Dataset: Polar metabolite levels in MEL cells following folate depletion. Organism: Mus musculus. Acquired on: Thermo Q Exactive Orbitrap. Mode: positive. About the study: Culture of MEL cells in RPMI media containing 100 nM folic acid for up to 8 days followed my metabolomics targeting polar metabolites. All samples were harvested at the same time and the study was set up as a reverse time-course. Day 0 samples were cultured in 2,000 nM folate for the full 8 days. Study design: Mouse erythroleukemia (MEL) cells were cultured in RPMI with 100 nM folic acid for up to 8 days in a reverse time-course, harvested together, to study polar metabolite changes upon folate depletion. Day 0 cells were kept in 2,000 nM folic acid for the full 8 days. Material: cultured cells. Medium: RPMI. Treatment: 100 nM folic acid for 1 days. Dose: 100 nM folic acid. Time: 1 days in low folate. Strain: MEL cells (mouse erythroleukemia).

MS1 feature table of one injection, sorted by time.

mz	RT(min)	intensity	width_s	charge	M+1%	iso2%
198.001	0.16	5.4e4	86	-	-	-
198.185	0.31	5.4e4	16	-	-	-
257.153	0.51	7.7e4	14	-	-	-
137.107	0.53	5.7e4	65	-	-	-
200.128	0.68	5.6e4	68	-	-	-
149.117	0.76	5.2e4	25	-	-	-
116.071	1.03	5.8e4	42	-	-	-
180.102	1.03	5.3e4	73	-	-	-
710.517	1.05	5.9e4	28	-	-	-
118.068	1.18	5.2e4	55	-	-	-
149.117	1.23	5.9e4	22	-	-	-
112.087	1.33	7.0e4	6	-	-	-
126.066	1.33	6.2e4	85	-	-	-
237.196	1.35	3.6e5	58	-	-	-
159.157	1.35	5.3e4	77	-	-	-
614.482	1.38	5.4e4	55	-	-	-
822.753	1.43	6.0e4	24	-	-	-
308.043	1.43	5.5e4	67	-	-	-
211.180	1.50	7.3e4	53	-	-	-
182.190	1.50	7.1e4	33	-	-	-
238.199	1.53	6.4e4	36	-	-	-
788.544	1.57	7.1e5	12	-	-	-
84.283	1.57	5.2e5	9	-	-	-
387.289	1.57	5.0e5	5	1	31	-
313.273	1.57	3.7e5	6	1	29	-
363.289	1.57	2.8e5	5	-	-	-
337.273	1.57	2.5e5	6	-	-	-
520.509	1.57	1.0e5	9	-	-	-
338.277	1.57	1.0e5	3	-	-	-
325.273	1.57	8.9e4	4	-	-	-
415.211	1.57	8.8e4	9	-	-	-
520.355	1.57	7.9e4	10	-	-	-
549.488	1.58	1.8e5	5	-	-	-
445.367	1.58	5.4e4	6	-	-	-
87.398	1.60	7.9e5	10	-	-	-
786.524	1.60	7.8e5	10	-	-	-
749.529	1.60	7.5e5	6	-	-	-
734.496	1.60	7.3e5	16	1	53	-
762.527	1.60	7.2e5	7	-	-	-
575.502	1.60	6.4e5	6	-	-	-
869.372	1.60	6.3e5	9	-	-	-
311.258	1.60	6.0e5	5	1	17	-
603.534	1.60	5.5e5	10	-	-	-
928.588	1.60	5.3e5	7	-	-	-
878.571	1.60	4.8e5	9	-	-	-
538.519	1.60	3.8e5	10	1	51	-
863.562	1.60	3.7e5	7	-	-	-
862.557	1.60	3.5e5	6	-	-	-
601.518	1.60	3.0e5	7	-	-	-
341.305	1.60	1.1e5	6	-	-	-
297.242	1.60	1.0e5	4	-	-	-
880.585	1.62	7.0e5	9	1	61	-
610.183	1.62	7.0e5	10	-	-	-
79.840	1.62	6.6e5	6	-	-	-
819.609	1.62	5.9e5	9	-	-	-
748.523	1.62	4.6e5	6	-	-	-
533.717	1.62	4.4e5	7	3	49	-
519.376	1.62	4.4e5	6	-	-	-
852.556	1.62	4.1e5	13	-	-	-
92.508	1.62	3.6e5	6	-	-	-
723.513	1.62	3.5e5	6	-	-	-
548.393	1.62	3.3e5	9	-	-	-
369.351	1.62	3.1e5	6	1	8	-
82.842	1.62	2.4e5	6	-	-	-
780.589	1.62	2.2e5	6	-	-	-
473.361	1.62	2.0e5	4	-	-	-
536.503	1.62	1.9e5	7	-	-	-
548.134	1.62	1.8e5	4	-	-	-
280.162	1.62	1.4e5	4	-	-	-
537.508	1.62	1.4e5	6	-	-	-
523.412	1.62	1.2e5	6	-	-	-
429.372	1.63	2.3e5	12	1	19	-
78.279	1.65	8.0e5	6	-	-	-
89.842	1.65	7.2e5	10	-	-	-
577.743	1.65	6.5e5	6	-	-	-
489.357	1.65	6.3e5	13	-	-	-
86.951	1.65	6.2e5	7	-	-	-
681.490	1.65	5.9e5	7	-	-	-
721.555	1.65	5.8e5	17	-	-	-
820.582	1.65	5.6e5	13	-	-	-
704.553	1.65	5.6e5	16	-	-	-
84.060	1.65	5.4e5	6	-	-	-
537.165	1.65	5.1e5	7	1	48	10
828.552	1.65	5.0e5	10	-	-	-
87.509	1.65	5.0e5	29	-	-	-
818.568	1.65	4.8e5	7	-	-	-
650.474	1.65	4.8e5	13	-	-	-
628.194	1.65	4.7e5	6	-	-	-
726.506	1.65	4.3e5	16	-	-	-
930.603	1.65	4.2e5	7	-	-	-
824.578	1.65	4.2e5	13	-	-	-
702.213	1.65	4.1e5	7	-	-	-
92.732	1.65	3.8e5	6	-	-	-
87.622	1.65	3.7e5	11	-	-	-
736.490	1.65	3.6e5	11	-	-	-
776.232	1.65	3.5e5	7	-	-	-
464.373	1.65	3.2e5	9	1	47	-
92.620	1.65	2.9e5	7	-	-	-
728.554	1.65	2.8e5	6	-	-	-
89.840	1.65	2.5e5	7	-	-	-
82.728	1.65	2.5e5	9	-	-	-
546.400	1.65	2.2e5	11	-	-	-
85.170	1.65	2.2e5	6	-	-	-
371.101	1.65	2.1e5	10	1	15	-
79.838	1.65	2.1e5	7	-	-	-
539.049	1.65	2.1e5	4	3	106	-
495.023	1.65	2.0e5	4	-	-	-
504.701	1.65	1.9e5	7	3	80	-
416.267	1.65	1.9e5	7	-	-	-
370.331	1.65	1.6e5	4	-	-	-
547.471	1.65	1.4e5	4	-	-	-
519.711	1.65	7.2e4	9	3	49	-
463.130	1.65	6.5e4	9	1	43	-
480.157	1.65	5.3e4	9	-	-	-
82.731	1.67	7.8e5	6	-	-	-
798.561	1.67	7.3e5	7	-	-	-
726.541	1.67	7.0e5	10	1	51	-
800.577	1.67	7.0e5	11	-	-	-
796.582	1.67	6.9e5	13	-	-	-
752.557	1.67	6.8e5	17	1	42	-
536.165	1.67	6.7e5	9	-	-	-
804.609	1.67	6.5e5	14	-	-	-
722.509	1.67	6.1e5	16	-	-	-
78.503	1.67	6.1e5	7	-	-	-
87.287	1.67	6.0e5	9	-	-	-
83.067	1.67	6.0e5	14	-	-	-
860.614	1.67	5.9e5	17	1	70	-
664.527	1.67	5.6e5	13	-	-	-
85.846	1.67	5.5e5	9	-	-	-
554.174	1.67	5.5e5	6	-	-	-
563.067	1.67	5.0e5	7	-	-	-
89.618	1.67	4.7e5	9	-	-	-
714.505	1.67	4.2e5	11	-	-	-
87.063	1.67	4.1e5	7	-	-	-
691.509	1.67	4.1e5	17	-	-	-
81.617	1.67	4.0e5	14	-	-	-
611.183	1.67	3.8e5	6	-	-	-
82.843	1.67	3.7e5	11	-	-	-
548.727	1.67	3.6e5	9	3	51	-
90.066	1.67	3.5e5	13	-	-	-
517.388	1.67	3.4e5	10	1	14	-
519.042	1.67	3.3e5	7	1	10	-
664.490	1.67	2.9e5	6	-	-	-
83.063	1.67	2.8e5	11	-	-	-
85.957	1.67	2.8e5	11	-	-	-
86.727	1.67	2.8e5	11	-	-	-
879.574	1.67	2.7e5	9	-	-	-
490.025	1.67	2.7e5	4	-	-	-
89.729	1.67	2.7e5	6	-	-	-
81.169	1.67	2.6e5	23	-	-	-
85.841	1.67	2.5e5	10	-	-	-
460.399	1.67	2.3e5	4	-	-	-
330.264	1.67	2.3e5	4	-	-	-
534.385	1.67	2.2e5	6	-	-	-
384.310	1.67	2.0e5	4	-	-	-
88.289	1.67	1.8e5	9	-	-	-
399.346	1.67	1.6e5	4	-	-	-
539.718	1.67	1.6e5	4	-	-	-
526.864	1.67	1.5e5	4	-	-	-
297.081	1.67	1.4e5	7	-	-	-
504.366	1.67	2.3e5	11	-	-	-
508.188	1.67	5.2e4	10	1	43	-
91.743	1.69	6.2e5	14	-	-	-
740.557	1.69	5.2e5	13	-	-	-
82.951	1.69	4.6e5	7	-	-	-
689.493	1.69	3.3e5	10	-	-	-
87.174	1.69	3.0e5	10	-	-	-
688.525	1.69	2.7e5	10	-	-	-
389.111	1.69	2.5e5	6	-	-	-
502.373	1.69	1.9e5	10	-	-	-
485.288	1.69	1.8e5	7	-	-	-
434.334	1.69	1.7e5	4	-	-	-
311.148	1.69	1.3e5	4	-	-	-
336.325	1.70	2.8e5	14	-	-	-
432.387	1.70	2.8e5	23	-	-	-
393.263	1.70	6.6e4	6	-	-	-
721.589	1.72	7.3e5	19	-	-	-
803.598	1.72	6.7e5	10	-	-	-
184.073	1.72	5.6e5	20	-	-	-
352.320	1.72	3.6e5	21	-	-	-
419.373	1.72	3.2e5	10	1	41	-
468.389	1.72	2.7e5	10	-	-	-
465.434	1.72	2.6e5	10	-	-	-
450.415	1.72	2.5e5	10	-	-	-
488.325	1.72	1.7e5	4	-	-	-
460.293	1.72	1.6e5	7	-	-	-
420.367	1.72	1.5e5	4	-	-	-
401.340	1.72	1.3e5	4	-	-	-
762.528	1.74	5.5e5	4	-	-	-
693.525	1.74	5.2e5	11	-	-	-
336.310	1.74	4.5e5	15	-	-	-
801.582	1.74	3.5e5	14	-	-	-
799.637	1.74	3.4e5	6	-	-	-
764.596	1.74	3.3e5	11	-	-	-
512.415	1.74	2.8e5	6	1	14	-
313.175	1.74	2.5e5	4	-	-	-
472.340	1.74	2.4e5	10	-	-	-
335.010	1.74	2.2e5	9	-	-	-
414.321	1.74	2.2e5	9	-	-	-
490.359	1.74	2.2e5	7	-	-	-
